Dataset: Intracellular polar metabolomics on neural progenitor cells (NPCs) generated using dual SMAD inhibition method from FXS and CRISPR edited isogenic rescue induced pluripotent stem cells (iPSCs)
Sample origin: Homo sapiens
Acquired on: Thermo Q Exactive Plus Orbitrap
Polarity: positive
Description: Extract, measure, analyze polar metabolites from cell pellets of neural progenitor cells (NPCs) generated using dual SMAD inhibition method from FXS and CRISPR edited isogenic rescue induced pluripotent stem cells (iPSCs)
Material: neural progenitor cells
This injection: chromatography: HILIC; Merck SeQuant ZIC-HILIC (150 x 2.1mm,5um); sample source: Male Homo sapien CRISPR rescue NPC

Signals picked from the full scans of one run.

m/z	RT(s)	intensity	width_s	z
79.042	492	2.6e5	14	-
105.122	492	1.9e5	57	-
428.036	492	1.6e5	11	-
112.112	492	1.2e5	41	-
306.181	492	1.1e5	13	-
157.170	492	8.4e4	33	-
114.105	492	7.8e4	10	-
198.160	492	7.7e4	44	-
264.191	494	3.9e5	60	-
191.186	494	3.8e5	58	-
85.029	494	3.3e5	16	-
126.022	494	3.0e5	13	-
542.068	494	2.9e5	11	-
161.128	494	1.8e5	28	-
358.163	494	1.5e5	11	-
222.181	494	1.4e5	101	-
204.123	494	1.4e5	34	-
196.144	494	1.4e5	38	-
231.181	494	1.4e5	33	-
248.233	494	1.3e5	37	-
293.145	494	1.2e5	9	-
238.176	494	1.1e5	37	-
524.057	494	1.0e5	10	-
92.017	494	9.9e4	7	-
310.114	494	9.5e4	40	-
82.014	494	8.9e4	48	-
122.060	494	6.4e4	11	-
686.097	495	3.8e5	11	1
112.039	495	2.7e5	14	-
84.047	495	2.7e5	11	-
85.042	495	2.4e5	13	-
226.049	495	2.1e5	24	-
73.790	495	2.0e5	9	-
210.072	495	1.8e5	21	-
95.013	495	1.7e5	9	-
156.065	495	1.5e5	16	-
160.181	495	1.4e5	60	-
88.095	495	1.3e5	57	-
237.196	495	1.1e5	34	-
461.183	495	9.0e4	10	-
315.114	496	3.7e5	16	-
130.002	496	2.0e5	11	-
147.019	496	1.9e5	11	-
119.118	496	1.8e5	70	-
243.097	496	1.4e5	20	-
270.109	496	9.4e4	26	-
724.082	496	7.8e4	10	-
257.113	496	7.8e4	34	-
406.131	496	6.0e4	21	-
130.035	498	2.2e5	10	-
151.061	498	1.1e5	17	-
527.140	498	7.3e4	10	-
238.118	499	2.6e5	18	-
358.218	499	2.5e5	40	-
208.108	499	2.4e5	20	-
199.107	499	1.8e5	84	-
265.165	499	1.7e5	10	-
206.129	499	1.4e5	31	-
207.076	499	1.2e5	14	-
82.066	499	1.1e5	18	-
97.029	499	9.7e4	24	-
143.039	499	8.9e4	57	-
232.083	499	7.8e4	19	-
249.144	499	7.7e4	20	-
239.102	501	3.5e5	16	-
140.068	501	2.0e5	36	-
255.154	501	1.9e5	34	-
111.044	501	1.5e5	26	-
227.102	501	1.3e5	36	-
191.081	501	1.3e5	28	-
127.039	501	1.3e5	16	-
228.134	501	8.6e4	14	-
180.102	501	7.4e4	26	-
87.056	502	2.9e5	14	-
360.149	502	1.7e5	14	-
116.034	502	1.1e5	11	-
200.139	502	9.2e4	26	-
388.180	502	8.8e4	6	-
183.132	502	7.4e4	10	-
205.097	502	6.2e4	10	-
183.113	504	3.9e5	20	-
155.042	504	1.6e5	19	-
198.079	504	1.5e5	10	-
177.024	504	1.4e5	10	-
250.176	504	1.2e5	48	-
196.108	504	9.5e4	13	-
226.071	504	8.3e4	7	-
303.137	504	6.3e4	9	-
193.097	505	3.6e5	53	-
190.071	505	2.2e5	11	-
344.065	505	1.3e5	7	-
220.108	505	1.3e5	19	-
190.097	505	1.1e5	19	-
179.081	505	8.7e4	23	-
172.060	505	8.5e4	7	-
195.076	505	8.4e4	19	-
261.126	505	8.2e4	14	-
215.102	505	7.8e4	23	-
142.086	505	7.8e4	16	-
190.155	505	7.7e4	16	-
149.107	505	7.2e4	24	-
115.106	505	6.8e4	24	-
138.066	505	6.7e4	19	-
181.097	506	4.0e5	24	-
146.980	506	3.1e5	43	-
166.134	506	2.3e5	16	-
167.118	506	2.1e5	20	-
180.113	506	1.8e5	50	-
197.092	506	1.4e5	26	-
253.085	506	1.2e5	7	-
222.123	506	1.2e5	26	-
428.275	506	1.1e5	26	-
124.040	506	9.3e4	26	-
147.149	506	8.7e4	20	-
175.086	506	8.3e4	24	-
163.144	506	7.5e4	14	-
140.126	506	7.4e4	20	-
128.126	506	7.1e4	11	-
221.092	506	6.4e4	9	-
130.105	506	5.8e4	13	-
178.133	508	3.9e5	27	-
179.118	508	3.2e5	16	-
162.102	508	1.7e5	56	-
118.091	508	1.5e5	14	-
174.102	508	1.1e5	19	-
237.086	508	1.1e5	10	-
153.121	508	1.1e5	20	-
176.139	508	7.5e4	19	-
112.051	509	3.8e5	14	-
175.144	509	9.9e4	24	-
133.133	509	6.1e4	6	-
361.182	511	3.4e5	16	-
87.044	511	3.0e5	14	-
118.090	511	1.5e5	13	-
145.170	511	8.7e4	16	-
160.097	511	8.0e4	24	-
126.091	511	7.8e4	19	-
179.048	512	2.6e5	14	-
233.059	512	1.3e5	11	-
374.036	512	1.2e5	11	-
352.054	514	2.9e5	13	-
204.179	514	1.3e5	31	-
168.149	514	1.3e5	64	-
386.068	514	9.3e4	10	-
173.201	514	6.8e4	9	-
162.022	514	6.5e4	11	-
152.082	514	6.5e4	14	-
157.080	514	6.1e4	10	-
180.032	515	3.8e5	13	-
223.165	515	1.9e5	106	-
245.059	515	1.4e5	13	-
493.090	515	1.2e5	9	-
103.123	515	9.9e4	63	-
477.113	515	9.6e4	9	-
136.097	515	9.3e4	27	-
202.155	515	8.4e4	16	-
541.160	515	7.8e4	10	-
317.082	516	3.9e5	11	-
346.046	516	2.9e5	10	-
170.042	516	2.4e5	9	-
183.080	516	2.4e5	11	-
206.024	516	2.1e5	18	-
227.033	516	1.6e5	13	-
339.064	516	1.1e5	10	-
277.061	516	1.1e5	24	-
568.184	516	1.1e5	13	-
200.058	516	1.1e5	11	-
236.072	516	8.0e4	7	-
519.178	516	7.7e4	7	-
222.116	516	7.3e4	14	-
157.170	516	6.4e4	10	-
226.037	518	4.3e5	13	-
333.060	518	3.3e5	11	-
148.068	518	2.1e5	9	-
252.107	518	1.2e5	7	-
148.044	518	8.8e4	10	-
131.081	518	7.7e4	23	-
76.040	519	4.2e5	11	-
85.029	519	3.3e5	13	-
220.019	519	2.0e5	7	-
198.037	519	1.8e5	7	-
198.124	519	1.5e5	37	-
211.056	519	8.9e4	14	-
149.057	521	3.9e5	10	-
131.034	521	3.7e5	11	-
513.139	521	2.3e5	10	-
193.154	521	2.2e5	60	-
216.063	521	1.5e5	7	-
403.084	521	1.4e5	7	-
71.061	521	1.3e5	26	-
240.086	521	1.2e5	13	-
176.055	522	2.6e5	10	-
132.149	522	1.9e5	70	-
353.096	522	1.8e5	8	-
251.096	524	1.7e5	43	-
381.103	524	1.5e5	6	-
159.076	524	1.5e5	108	-
140.011	525	2.2e5	17	-
166.026	525	2.1e5	13	-
146.129	525	1.7e5	33	-
214.099	525	1.4e5	36	-
73.085	525	1.1e5	11	-
582.210	526	3.9e5	11	-
120.081	526	1.7e5	30	-
164.128	526	1.4e5	17	-
188.139	526	1.4e5	71	-
158.118	526	1.2e5	24	-
390.102	526	9.4e4	14	-
301.152	526	7.5e4	11	-
572.187	528	2.6e5	7	-
505.083	528	2.3e5	13	-
112.095	528	1.2e5	24	-
215.103	528	1.0e5	21	-
202.977	528	9.0e4	11	-
162.076	529	3.9e5	11	-
592.161	529	1.7e5	6	-
193.154	529	1.6e5	42	-
473.138	529	1.4e5	13	-
74.024	529	1.4e5	13	-
204.123	529	1.0e5	11	-
130.106	529	6.0e4	10	-
184.152	531	3.8e5	17	-
578.226	531	2.1e5	9	-
405.095	531	2.0e5	13	-
545.076	531	1.2e5	11	-
292.186	531	8.5e4	34	-
487.072	532	3.4e5	13	-
116.034	532	2.3e5	10	-
294.579	532	2.1e5	13	-
286.591	532	1.5e5	14	-
333.168	532	1.4e5	27	-
158.165	532	1.3e5	71	-
417.142	533	2.1e5	21	-
183.995	533	1.8e5	9	-
265.079	533	1.7e5	20	-
119.083	533	1.3e5	51	-
433.117	533	7.7e4	7	-
140.070	536	1.2e5	9	-
315.206	536	1.1e5	31	-
339.080	536	1.0e5	9	-
118.134	536	9.4e4	36	-
358.218	536	7.9e4	32	-
178.009	536	6.9e4	7	-
221.186	538	1.1e5	7	-
114.128	538	6.5e4	10	-
339.373	538	6.2e4	13	-
183.080	539	1.1e5	33	-
118.082	539	1.0e5	27	-
228.037	539	6.1e4	20	-
83.061	541	3.5e5	6	-
71.074	541	2.2e5	23	-
208.133	541	8.9e4	55	-
250.176	541	6.7e4	9	-
326.228	542	8.4e4	36	-
71.061	542	5.6e4	14	-
150.112	542	5.2e4	26	-
308.064	543	1.2e5	11	-
168.138	543	4.8e4	17	-
431.072	545	1.2e5	10	-
115.063	545	8.6e4	13	-
140.070	545	8.1e4	17	-
791.154	545	7.8e4	10	-
216.014	545	7.4e4	11	-
136.076	545	6.3e4	11	-
148.080	545	6.2e4	13	-
200.092	545	5.0e4	13	-
245.113	546	3.4e5	13	-
405.009	546	3.4e5	11	-
168.065	546	2.2e5	19	-
227.125	546	1.6e5	10	-
290.020	546	1.2e5	10	-
282.118	546	9.7e4	11	-
813.135	546	7.5e4	9	-
89.073	546	5.7e4	26	-
124.044	546	5.3e4	39	-
129.055	546	4.7e4	16	-
630.071	548	2.8e5	14	1
422.035	548	1.4e5	11	-
653.146	548	9.6e4	10	-
97.029	548	7.4e4	16	-
148.116	548	6.4e4	11	-
237.196	548	6.1e4	10	-
172.144	548	4.7e4	17	-
97.040	548	4.1e4	10	-
324.059	549	2.1e5	11	-
150.102	549	8.1e4	43	-
225.144	549	7.3e4	26	-
268.089	549	5.0e4	14	-
83.050	549	5.0e4	7	-
145.170	549	4.9e4	20	-
615.153	551	8.7e4	10	-
652.052	551	8.5e4	13	-
82.066	551	6.8e4	92	-
72.045	551	6.1e4	16	-
163.144	551	5.8e4	24	-
117.066	551	4.2e4	14	-
365.206	551	4.1e4	14	-
195.134	552	7.2e4	16	-
147.149	552	6.8e4	36	-
178.097	552	5.3e4	9	-
192.138	552	5.0e4	40	-
155.137	552	4.2e4	20	-
171.109	552	4.0e4	11	-
167.081	553	2.7e5	23	-
120.102	553	2.6e5	53	-
236.139	553	1.1e5	26	-
161.128	553	9.4e4	39	-
136.097	553	9.1e4	67	-
165.113	553	8.9e4	131	-
204.179	553	8.8e4	37	-
235.155	553	8.4e4	20	-
142.105	553	6.8e4	36	-
254.150	553	6.2e4	13	-
122.096	553	5.0e4	14	-
130.134	553	5.0e4	7	-
161.071	553	4.3e4	45	-
280.186	555	3.5e5	32	-
156.149	555	9.1e4	34	-
250.176	555	8.2e4	14	-
365.105	555	7.2e4	22	-
128.954	555	7.1e4	16	-
273.253	555	6.2e4	29	-
87.044	555	5.6e4	40	-
201.159	555	5.2e4	14	-
115.095	555	4.8e4	10	-
157.170	555	4.8e4	14	-
172.112	555	3.7e4	33	-
174.160	556	6.6e4	32	-
128.107	556	5.8e4	30	-
130.106	556	5.7e4	13	-
238.176	556	5.5e4	13	-
204.134	556	5.2e4	13	-
231.097	558	1.8e5	16	-
190.992	558	1.1e5	7	-
88.079	558	8.4e4	20	-
156.990	558	6.6e4	40	-
218.150	558	6.4e4	11	-
255.154	558	6.1e4	23	-
140.107	558	5.7e4	22	-
208.108	558	5.2e4	53	-
328.207	558	5.1e4	14	-
222.123	558	5.0e4	23	-
132.113	558	4.4e4	9	-
268.186	559	1.1e5	30	-
112.112	559	6.6e4	34	-
147.091	559	6.5e4	70	-
312.212	559	4.7e4	14	-
209.149	561	1.8e5	30	-
105.106	561	9.6e4	16	-
88.079	561	9.4e4	10	-
91.054	561	9.1e4	10	-
282.202	561	6.7e4	12	-
114.128	561	5.7e4	53	-
166.064	561	5.4e4	24	-
103.087	561	5.4e4	34	-
103.123	561	5.4e4	33	-
164.082	561	4.0e4	24	-
241.985	562	2.2e5	10	-
185.990	562	1.3e5	13	-
385.058	562	1.2e5	7	-
205.022	562	1.0e5	11	-
160.181	562	1.0e5	23	-
248.196	562	7.0e4	17	-
347.074	562	6.2e4	6	-
339.949	562	5.8e4	9	-
155.129	562	5.8e4	7	-
339.373	562	5.6e4	11	-
203.223	562	4.5e4	9	-
146.137	562	3.5e4	16	-
364.993	564	2.1e5	7	-
220.999	564	1.1e5	10	-
106.099	564	9.8e4	100	-
466.020	565	2.4e5	10	-
305.027	565	2.0e5	10	-
488.002	565	8.0e4	7	-
168.149	565	7.3e4	32	-
202.155	565	7.2e4	29	-
325.092	565	6.6e4	6	-
200.139	565	5.6e4	11	-
383.217	565	5.0e4	59	-
148.116	565	4.9e4	30	-
147.055	565	3.7e4	13	-
424.064	566	1.3e5	9	-
120.966	566	1.2e5	14	-
327.009	566	6.0e4	9	-
215.102	566	5.8e4	42	-
130.106	566	4.9e4	10	-
96.064	566	4.9e4	32	-
402.991	566	4.1e4	7	-
128.143	568	6.7e4	29	-
126.066	568	6.2e4	140	-
422.978	569	1.9e5	10	-
545.986	569	9.7e4	7	-
321.951	569	9.0e4	23	-
127.050	569	6.5e4	37	-
168.138	569	5.2e4	13	-
254.149	569	4.3e4	14	-
444.960	571	8.1e4	11	-
301.131	571	7.6e4	7	-
482.944	571	7.0e4	13	-
